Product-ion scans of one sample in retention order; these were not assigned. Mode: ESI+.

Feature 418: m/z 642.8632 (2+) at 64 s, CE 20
'226.9514': 0.935
'242.9252': 1.000
'362.9258': 0.577
'378.8997': 0.382
'430.9131': 0.938
'446.8869': 0.423
'498.9005': 0.444
'566.8875': 0.459
'634.8748': 0.345
'702.8616': 0.289

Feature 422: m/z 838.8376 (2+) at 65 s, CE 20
'226.9513': 0.174
'362.9258': 0.195
'430.9131': 1.000
'498.9007': 0.401
'566.8879': 0.623
'634.8754': 0.260
'702.8625': 0.143
'770.8500': 0.061
'838.8370': 0.048
'906.8239': 0.043

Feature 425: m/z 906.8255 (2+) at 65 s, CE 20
'226.9514': 0.370
'362.9260': 0.404
'430.9133': 1.000
'498.9008': 0.921
'566.8881': 0.876
'634.8756': 0.543
'702.8627': 0.350
'770.8499': 0.145
'838.8373': 0.119
'906.8245': 0.111

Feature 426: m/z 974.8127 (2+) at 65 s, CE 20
'226.9513': 0.410
'362.9259': 0.198
'430.9132': 0.737
'498.9007': 0.397
'566.8880': 1.000
'634.8754': 0.674
'702.8624': 0.656
'770.8497': 0.278
'838.8366': 0.136
'1042.7987': 0.142

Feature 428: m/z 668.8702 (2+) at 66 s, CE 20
'90.9764': 0.082
'158.9638': 0.176
'226.9513': 1.000
'362.9259': 0.525
'430.9131': 0.737
'498.9005': 0.321
'566.8874': 0.375
'634.8747': 0.263
'702.8616': 0.289
'770.8493': 0.122

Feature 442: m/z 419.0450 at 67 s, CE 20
'283.0697': 1.000
'284.0726': 0.057
'351.0569': 0.024

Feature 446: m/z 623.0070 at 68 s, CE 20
'90.9764': 0.044
'158.9639': 0.033
'226.9514': 0.075
'242.9253': 0.056
'283.0696': 1.000
'299.0437': 0.100
'351.0569': 0.625
'419.0444': 0.962
'420.0466': 0.032
'487.0318': 0.120

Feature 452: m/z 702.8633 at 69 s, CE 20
'133.9704': 0.069
'261.0880': 0.220
'283.0695': 1.000
'299.0437': 0.373
'448.8116': 0.071
'550.7593': 0.098
'566.9506': 0.195
'568.7707': 0.179
'664.9278': 0.195
'666.9239': 0.084

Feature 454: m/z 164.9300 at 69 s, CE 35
'62.9815': 1.000
'164.9296': 0.023

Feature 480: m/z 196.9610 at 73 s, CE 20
'98.9839': 1.000

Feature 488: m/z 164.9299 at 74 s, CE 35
'43.0177': 0.044
'62.9815': 1.000
'67.0540': 0.026
'91.0540': 0.030
'95.0853': 0.021
'164.9296': 0.023

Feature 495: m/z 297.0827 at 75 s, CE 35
'67.9070': 0.046
'73.0466': 0.835
'91.0572': 0.920
'106.9162': 0.050
'224.9504': 0.046
'225.0430': 0.271
'265.0194': 0.202
'266.9991': 0.291
'281.0507': 0.495
'283.0302': 1.000

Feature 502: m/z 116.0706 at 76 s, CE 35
'70.0650': 1.000

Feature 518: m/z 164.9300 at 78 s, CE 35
'41.0384': 0.021
'43.0177': 0.068
'62.9815': 1.000
'67.0540': 0.030
'79.0540': 0.023
'81.0696': 0.034
'90.9475': 0.024
'91.0540': 0.045
'95.0853': 0.029
'119.0853': 0.028

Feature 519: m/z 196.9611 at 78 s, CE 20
'80.9476': 0.029
'98.9839': 1.000

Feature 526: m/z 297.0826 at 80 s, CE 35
'73.0466': 0.946
'91.0571': 0.939
'159.0501': 0.053
'222.9576': 0.054
'225.0429': 0.256
'229.0016': 0.054
'265.0194': 0.241
'266.9990': 0.307
'281.0509': 0.544
'283.0302': 1.000

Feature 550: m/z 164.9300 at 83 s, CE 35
'43.0177': 0.081
'56.9420': 0.060
'62.9815': 1.000
'67.0540': 0.047
'72.9369': 0.079
'74.9526': 0.041
'81.0696': 0.032
'90.9474': 0.116
'91.0539': 0.048
'118.9421': 0.039

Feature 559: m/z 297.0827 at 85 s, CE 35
'73.0466': 0.874
'75.0258': 0.055
'91.0571': 0.982
'225.0424': 0.266
'227.0228': 0.050
'265.0194': 0.198
'266.9987': 0.262
'281.0506': 0.505
'283.0300': 1.000
'284.0296': 0.090

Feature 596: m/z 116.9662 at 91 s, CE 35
'57.9346': 0.060
'70.0649': 0.028
'80.9448': 0.157
'98.9554': 0.071
'98.9839': 1.000
'116.9659': 0.220

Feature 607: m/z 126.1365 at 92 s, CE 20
'43.0178': 1.000
'44.0399': 0.451
'62.0951': 0.483
'81.0697': 0.829
'85.0646': 0.530
'90.9030': 0.951
'108.9134': 0.555
'109.1010': 0.617

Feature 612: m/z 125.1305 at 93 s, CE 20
'46.9445': 0.137
'61.0917': 1.000
'78.9969': 0.163
'92.1254': 0.129
'121.1491': 0.144
'125.1299': 0.741

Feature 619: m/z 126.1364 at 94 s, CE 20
'40.0976': 0.022
'41.4663': 0.022
'46.0313': 0.031
'47.7177': 0.022
'49.2213': 0.021
'50.9780': 0.025
'80.1307': 1.000
'81.1341': 0.063
'82.1375': 0.109
'103.5653': 0.023

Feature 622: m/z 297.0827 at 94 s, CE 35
'73.0466': 0.828
'91.0571': 1.000
'110.9491': 0.052
'225.0423': 0.274
'254.0603': 0.052
'265.0198': 0.228
'266.9988': 0.196
'268.7617': 0.053
'281.0508': 0.405
'283.0303': 0.913

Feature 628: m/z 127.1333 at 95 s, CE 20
'46.9305': 0.878
'110.9372': 0.941
'113.1423': 0.926
'124.9537': 1.000

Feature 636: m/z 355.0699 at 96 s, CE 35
'73.0466': 0.886
'74.0462': 0.160
'74.0499': 0.097
'91.0572': 1.000
'92.0567': 0.178
'92.0605': 0.099
'93.0539': 0.049
'285.0094': 0.082
'286.0098': 0.245
'287.0066': 0.048

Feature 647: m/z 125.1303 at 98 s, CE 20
'43.0178': 0.825
'78.9968': 1.000
'83.0877': 0.737
'89.9398': 0.854

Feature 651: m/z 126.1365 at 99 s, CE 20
'47.9937': 0.022
'55.9299': 0.023
'61.0917': 0.088
'65.0867': 0.034
'70.0084': 0.023
'84.9596': 0.047
'89.9396': 0.151
'107.9503': 0.051
'110.9721': 0.022
'126.1362': 1.000

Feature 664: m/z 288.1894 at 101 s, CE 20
'126.1361': 0.168
'127.1396': 0.137
'138.1363': 0.142
'139.1396': 0.143
'224.1729': 0.026
'225.1763': 0.152
'243.1871': 0.102
'253.1713': 0.208
'271.1819': 1.000
'272.1833': 0.037

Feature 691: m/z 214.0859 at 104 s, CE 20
'112.0137': 0.068
'130.0244': 0.082
'131.0307': 0.564
'132.0369': 1.000
'133.0432': 0.381
'142.0213': 0.212
'150.0476': 0.099
'151.0538': 0.492
'160.0318': 0.395
'179.0488': 0.230

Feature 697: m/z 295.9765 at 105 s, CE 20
'87.9905': 0.102
'106.0011': 0.264
'149.9908': 0.410
'152.0066': 0.131
'161.9909': 0.120
'180.0013': 0.122
'204.9743': 0.130
'205.9806': 0.835
'222.9852': 0.102
'223.9914': 1.000

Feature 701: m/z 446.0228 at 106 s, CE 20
'205.9808': 0.691
'222.0425': 0.063
'223.9914': 1.000
'224.9948': 0.051
'250.0378': 0.032
'312.0378': 0.085
'313.0449': 0.051
'338.0166': 0.037
'356.0270': 0.108
'402.0326': 0.175

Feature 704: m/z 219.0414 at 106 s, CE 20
'50.7258': 0.310
'51.1620': 0.312
'73.1942': 0.330
'106.6065': 0.315
'108.9204': 0.297
'144.5176': 0.301
'149.5984': 0.418
'149.6169': 1.000
'149.6299': 0.582
'178.2880': 0.502

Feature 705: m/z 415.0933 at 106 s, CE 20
'219.0412': 1.000
'220.0446': 0.039

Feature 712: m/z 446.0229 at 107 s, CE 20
'205.9807': 0.700
'206.9872': 0.358
'207.0219': 0.351
'207.0551': 0.494
'223.9915': 1.000
'224.9946': 0.664
'251.0448': 0.332
'268.9890': 0.467
'313.0453': 0.889
'341.0401': 0.427

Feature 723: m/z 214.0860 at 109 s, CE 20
'130.0242': 0.103
'131.0305': 0.585
'132.0368': 1.000
'133.0430': 0.385
'141.0148': 0.075
'142.0211': 0.233
'150.0473': 0.062
'151.0537': 0.492
'160.0317': 0.369
'179.0486': 0.246

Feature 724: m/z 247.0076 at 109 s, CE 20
'87.9905': 0.229
'106.0011': 0.583
'133.9627': 0.099
'149.9909': 0.563
'151.9732': 0.107
'152.0065': 0.169
'168.0013': 0.088
'177.9858': 0.109
'205.9807': 0.606
'223.9915': 1.000

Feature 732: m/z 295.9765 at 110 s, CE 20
'106.0011': 0.231
'149.9910': 0.400
'152.0066': 0.095
'161.9909': 0.089
'177.9859': 0.113
'180.0014': 0.122
'204.9745': 0.118
'205.9808': 0.681
'222.9852': 0.089
'223.9915': 1.000

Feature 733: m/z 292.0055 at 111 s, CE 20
'113.9634': 0.630
'134.9707': 0.149
'135.0038': 0.176
'162.9987': 0.299
'176.0304': 0.143
'185.9814': 0.182
'186.0148': 1.000
'201.0034': 0.396
'204.0255': 0.104
'206.9885': 0.144

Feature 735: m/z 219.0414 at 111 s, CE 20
'72.0566': 0.021
'73.1057': 0.024
'81.0289': 0.024
'104.1249': 0.026
'173.0358': 0.027
'219.0412': 1.000

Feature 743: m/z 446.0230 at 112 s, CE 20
'205.9809': 0.714
'222.0433': 0.061
'223.9917': 1.000
'224.9955': 0.046
'268.0477': 0.042
'303.9579': 0.059
'312.0380': 0.075
'313.0453': 0.063
'356.0276': 0.113
'402.0331': 0.169

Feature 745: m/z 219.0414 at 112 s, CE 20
'47.0339': 0.775
'57.0683': 0.927
'105.0611': 0.923
'116.0232': 0.858
'120.0108': 0.969
'122.1265': 1.000

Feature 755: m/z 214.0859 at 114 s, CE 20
'113.0201': 0.088
'131.0305': 0.657
'131.9296': 0.136
'132.0368': 1.000
'133.0430': 0.399
'142.0214': 0.207
'151.0536': 0.636
'154.9413': 0.087
'160.0316': 0.428
'179.0487': 0.233

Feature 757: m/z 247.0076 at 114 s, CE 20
'87.9906': 0.310
'106.0011': 0.745
'149.9910': 0.512
'151.9734': 0.165
'152.0068': 0.210
'170.0172': 0.149
'177.9858': 0.137
'180.0020': 0.087
'205.9807': 0.775
'223.9915': 1.000

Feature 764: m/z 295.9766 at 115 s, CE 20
'87.9906': 0.134
'106.0011': 0.265
'149.9909': 0.432
'151.9730': 0.098
'152.0063': 0.122
'161.9905': 0.127
'204.9737': 0.137
'205.9805': 0.855
'222.9853': 0.115
'223.9914': 1.000

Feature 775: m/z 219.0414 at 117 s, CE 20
'82.1172': 0.052
'86.0962': 0.076
'90.0835': 0.059
'95.0490': 0.079
'113.9630': 0.056
'148.1672': 0.050
'170.1325': 0.056
'172.9514': 0.081
'177.9557': 0.070
'219.0411': 1.000

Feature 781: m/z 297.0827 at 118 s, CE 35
'73.0466': 0.856
'91.0571': 0.929
'103.9518': 0.086
'126.1185': 0.085
'135.0038': 0.096
'225.0429': 0.382
'265.0196': 0.232
'266.9992': 0.317
'281.0508': 0.496
'283.0302': 1.000

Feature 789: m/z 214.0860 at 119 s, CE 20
'131.0307': 0.547
'131.9296': 0.262
'132.0368': 1.000
'133.0431': 0.391
'142.0212': 0.138
'151.0536': 0.486
'154.9417': 0.198
'160.0316': 0.362
'172.9765': 0.128
'179.0490': 0.244

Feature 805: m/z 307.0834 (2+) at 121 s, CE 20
'76.0391': 0.144
'84.0442': 0.306
'130.0496': 1.000
'177.0327': 0.110
'231.0431': 0.195
'243.0431': 0.099
'275.5668': 0.180
'298.5698': 0.135
'307.0831': 0.109
'355.0733': 0.474

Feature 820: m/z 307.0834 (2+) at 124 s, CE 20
'76.0392': 0.167
'84.0443': 0.338
'130.0498': 1.000
'177.0329': 0.113
'231.0435': 0.205
'243.0435': 0.124
'275.5673': 0.164
'298.5704': 0.104
'307.0835': 0.099
'355.0740': 0.379

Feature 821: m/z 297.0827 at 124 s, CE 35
'69.0697': 0.091
'73.0466': 0.710
'91.0571': 0.980
'118.0881': 0.095
'166.9487': 0.091
'225.0429': 0.276
'265.0200': 0.318
'266.9991': 0.201
'281.0511': 0.630
'283.0304': 1.000

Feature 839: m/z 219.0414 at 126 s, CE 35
'43.0178': 0.719
'63.0147': 0.356
'73.0284': 0.379
'90.9476': 0.645
'95.0489': 1.000
'118.9426': 0.526
'136.9311': 0.624
'154.9415': 0.853
'172.9519': 0.662
'210.2652': 0.360

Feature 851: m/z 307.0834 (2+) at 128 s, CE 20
'76.0392': 0.160
'84.0443': 0.319
'130.0497': 1.000
'177.0327': 0.101
'231.0433': 0.198
'243.0434': 0.112
'275.5671': 0.212
'298.5700': 0.159
'307.0834': 0.127
'355.0737': 0.505

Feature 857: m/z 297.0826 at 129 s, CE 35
'64.9371': 0.075
'73.0466': 0.735
'91.0571': 1.000
'176.1037': 0.076
'225.0429': 0.250
'265.0196': 0.193
'266.9990': 0.193
'271.7685': 0.085
'281.0510': 0.512
'283.0301': 0.982

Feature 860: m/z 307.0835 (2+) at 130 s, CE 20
'76.0391': 0.148
'84.0442': 0.328
'130.0497': 1.000
'177.0328': 0.095
'202.9965': 0.208
'231.0435': 0.195
'243.0432': 0.100
'275.5671': 0.139
'298.5702': 0.126
'355.0739': 0.401

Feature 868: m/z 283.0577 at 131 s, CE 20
'84.9626': 0.020
'119.1018': 0.020
'161.0057': 0.397
'178.0106': 0.026
'179.0164': 1.000
'180.0219': 0.026
'196.9322': 0.072
'197.0269': 0.348
'265.0474': 0.039
'283.0571': 0.061

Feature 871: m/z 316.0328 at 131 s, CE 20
'148.9848': 0.335
'149.9910': 0.066
'176.9782': 0.046
'193.9808': 0.299
'194.9890': 0.036
'210.9850': 0.036
'211.9914': 1.000
'230.0020': 0.032
'256.9442': 0.032
'274.9550': 0.068

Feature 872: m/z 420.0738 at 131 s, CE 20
'193.9808': 0.263
'210.9852': 0.065
'211.9913': 1.000
'212.9936': 0.042
'297.0160': 0.057
'298.0221': 0.279
'299.0288': 0.052
'316.0327': 0.614
'317.0360': 0.056
'334.0431': 0.094

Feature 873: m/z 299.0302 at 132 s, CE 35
'90.9475': 0.356
'146.9707': 0.578
'147.9769': 0.877
'150.9989': 0.294
'164.9811': 0.353
'165.9875': 0.443
'175.9717': 0.453
'176.9782': 1.000
'194.9886': 0.580
'281.0509': 0.323

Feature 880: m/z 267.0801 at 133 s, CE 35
'121.9575': 1.000
'123.0802': 0.448
'133.0312': 0.820
'134.0376': 0.990
'139.9821': 0.888
'140.9253': 0.414
'180.0425': 0.729
'181.0498': 0.763
'194.7963': 0.461
'219.0628': 0.480

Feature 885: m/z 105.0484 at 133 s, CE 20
'45.0303': 0.057
'46.0365': 0.033
'48.0522': 0.274
'49.0584': 0.084
'57.0302': 0.257
'58.0365': 0.251
'76.0470': 1.000
'77.0533': 0.326
'94.0576': 0.036
'105.0482': 0.122

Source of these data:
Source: Homo sapiens
Mass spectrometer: Thermo Orbitrap Fusion Lumos Tribrid
This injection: material: CAR-T cells; treatment: rapamycin (mTOR inhibitor); health: leukemia, short-term responder to CD19 CAR T therapy; method: reversed-phase positive mode; outcome: Short term responders
Project: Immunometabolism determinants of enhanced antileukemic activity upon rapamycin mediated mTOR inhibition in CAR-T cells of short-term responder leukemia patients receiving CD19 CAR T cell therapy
